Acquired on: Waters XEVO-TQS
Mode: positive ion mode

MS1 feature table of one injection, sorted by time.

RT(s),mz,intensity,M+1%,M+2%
59,751.082,1.5e7,-,-
59,536.717,1.4e7,-,-
59,687.139,1.4e7,-,-
59,686.883,1.4e7,-,-
59,415.478,1.4e7,-,-
59,538.190,1.2e7,-,-
59,687.203,1.2e7,-,-
60,371.308,1.7e7,-,-
60,414.838,1.6e7,-,-
61,415.222,1.9e7,-,-
61,415.158,1.9e7,-,-
61,415.094,1.8e7,-,-
61,371.244,1.7e7,-,-
61,371.372,1.7e7,-,-
61,415.414,1.6e7,-,-
61,370.732,1.4e7,-,-
61,503.304,1.2e7,-,-
62,610.521,2.5e7,-,-
62,611.161,2.2e7,-,-
62,145.131,2.2e7,-,-
62,371.180,2.1e7,-,-
62,611.289,1.9e7,-,-
62,261.008,1.9e7,-,-
62,536.013,1.8e7,-,-
62,611.353,1.8e7,-,-
62,370.924,1.8e7,-,-
62,260.816,1.8e7,-,-
62,415.030,1.8e7,-,-
62,349.287,1.7e7,-,-
62,261.200,1.7e7,-,-
62,260.688,1.7e7,-,-
62,260.944,1.6e7,-,-
62,349.159,1.6e7,-,-
62,261.264,1.6e7,-,-
62,261.328,1.4e7,-,-
62,686.755,1.4e7,-,-
62,761.323,1.2e7,-,-
63,609.497,2.4e7,-,-
63,144.939,2.4e7,-,-
63,610.777,2.1e7,-,-
63,612.121,2.0e7,-,-
63,261.072,1.9e7,-,-
63,611.929,1.9e7,-,-
63,144.555,1.8e7,-,-
63,349.095,1.7e7,-,-
63,535.757,1.7e7,-,-
63,260.880,1.7e7,-,-
63,349.223,1.6e7,-,-
63,349.031,1.6e7,-,-
63,145.259,1.6e7,-,-
63,260.752,1.5e7,-,-
63,609.369,1.5e7,-,-
64,145.067,2.5e7,-,-
64,144.811,2.4e7,-,-
64,144.875,2.3e7,-,-
64,144.747,2.3e7,-,-
64,611.225,2.2e7,-,-
64,611.097,2.1e7,-,-
64,144.683,2.1e7,-,-
64,145.195,2.1e7,-,-
64,261.136,1.9e7,-,-
64,144.619,1.8e7,-,-
65,542.414,2.8e7,-,-
65,542.222,2.8e7,-,-
65,542.286,2.8e7,-,-
65,542.094,2.7e7,-,-
65,542.478,2.6e7,-,-
65,570.835,2.6e7,-,-
65,542.542,2.6e7,-,-
65,145.003,2.6e7,-,-
65,570.771,2.5e7,-,-
65,542.030,2.5e7,-,-
65,541.966,2.3e7,-,-
65,542.606,2.2e7,-,-
65,516.810,2.2e7,-,-
65,571.283,2.0e7,-,-
65,571.539,1.8e7,-,-
65,571.603,1.8e7,-,-
65,414.966,1.7e7,-,-
65,348.775,1.4e7,-,-
67,488.389,2.9e7,-,-
67,488.261,2.8e7,-,-
67,488.133,2.8e7,-,-
67,570.707,2.7e7,-,-
67,488.517,2.7e7,-,-
67,460.672,2.7e7,-,-
67,488.453,2.7e7,-,-
67,542.158,2.7e7,-,-
67,488.197,2.7e7,-,-
67,488.325,2.7e7,-,-
67,488.645,2.6e7,-,-
67,569.939,2.5e7,-,-
67,488.581,2.3e7,-,-
67,571.475,2.3e7,-,-
67,571.411,2.3e7,-,-
67,542.670,2.2e7,-,-
67,541.902,2.1e7,-,-
67,571.347,2.1e7,-,-
67,460.736,2.0e7,-,-
67,569.875,2.0e7,-,-
67,570.899,1.9e7,-,-
67,571.027,1.9e7,-,-
67,571.091,1.9e7,-,-
67,348.967,1.8e7,-,-
67,571.155,1.8e7,-,-
67,542.734,1.8e7,-,-
67,414.902,1.7e7,-,-
68,402.035,2.8e7,-,-
68,401.907,2.6e7,-,-
68,402.548,2.5e7,-,-
68,610.457,2.3e7,-,-
68,609.433,2.0e7,-,-
68,612.185,2.0e7,-,-
68,571.219,2.0e7,-,-
68,570.963,1.9e7,-,-
68,611.609,1.8e7,-,-
68,348.903,1.5e7,-,-
68,612.313,1.5e7,-,-
68,686.627,1.5e7,-,-
69,401.971,2.6e7,-,-
69,610.393,2.6e7,-,-
69,402.611,2.3e7,-,-
69,401.843,2.2e7,-,-
69,610.969,2.1e7,-,-
69,611.801,2.0e7,-,-
69,611.673,1.9e7,-,-
69,687.075,1.4e7,-,-
69,687.011,1.4e7,-,-
70,610.265,2.8e7,-,-
70,326.049,2.8e7,-,-
70,326.498,2.7e7,-,-
70,388.656,2.6e7,-,-
70,325.921,2.3e7,-,-
70,326.626,2.3e7,-,-
70,388.720,2.3e7,-,-
70,325.985,2.2e7,-,-
70,611.993,1.9e7,-,-
70,535.949,1.9e7,-,-
70,612.249,1.9e7,-,-
70,611.545,1.8e7,-,-
70,389.361,1.7e7,-,-
71,387.760,2.8e7,-,-
71,268.562,1.9e7,-,-
71,389.169,1.8e7,-,-
71,389.233,1.8e7,-,-
71,389.425,1.8e7,-,-
71,389.297,1.7e7,-,-
71,388.784,1.7e7,-,-
72,268.370,2.8e7,-,-
72,268.434,2.5e7,-,-
72,268.498,2.2e7,-,-
72,612.057,2.0e7,-,-
72,362.858,1.6e7,-,-
73,239.754,2.8e7,-,-
73,611.481,1.8e7,-,-
73,331.555,1.7e7,-,-
73,612.377,1.3e7,-,-
74,240.586,2.1e7,-,-
74,334.884,1.5e7,-,-
74,833.394,1.4e7,-,-
75,334.756,2.5e7,-,-
75,535.693,1.8e7,-,-
75,334.820,1.6e7,-,-
76,305.692,2.1e7,-,-
76,611.737,2.0e7,-,-
76,139.689,1.4e7,-,-
77,139.625,1.3e7,-,-
79,610.585,2.0e7,-,-
79,140.201,1.5e7,-,-
79,346.214,1.4e7,-,-
79,346.150,1.4e7,-,-
80,833.458,1.6e7,-,-
81,760.811,1.6e7,-,-
81,535.629,1.5e7,-,-
81,687.011,1.4e7,-,-
81,346.342,1.2e7,-,-
81,305.756,1.2e7,-,-
82,686.883,1.5e7,-,-
82,833.202,1.5e7,-,-
82,833.522,1.3e7,-,-
82,488.517,1.3e7,-,-
82,535.501,1.3e7,-,-
83,535.821,1.8e7,-,-
83,833.650,1.3e7,-,-
84,833.586,1.2e7,-,-
85,610.329,2.8e7,-,-
85,610.905,2.3e7,-,-
85,611.865,1.9e7,-,-
85,488.325,1.6e7,-,-
85,488.389,1.5e7,-,-
85,609.369,1.4e7,-,-
86,535.885,1.9e7,-,-
87,331.555,1.6e7,-,-
87,833.778,1.5e7,-,-
88,610.649,2.2e7,-,-
88,488.261,1.5e7,-,-
88,760.619,1.4e7,-,-
88,488.197,1.4e7,-,-
88,536.333,1.2e7,-,-
89,760.747,1.4e7,-,-
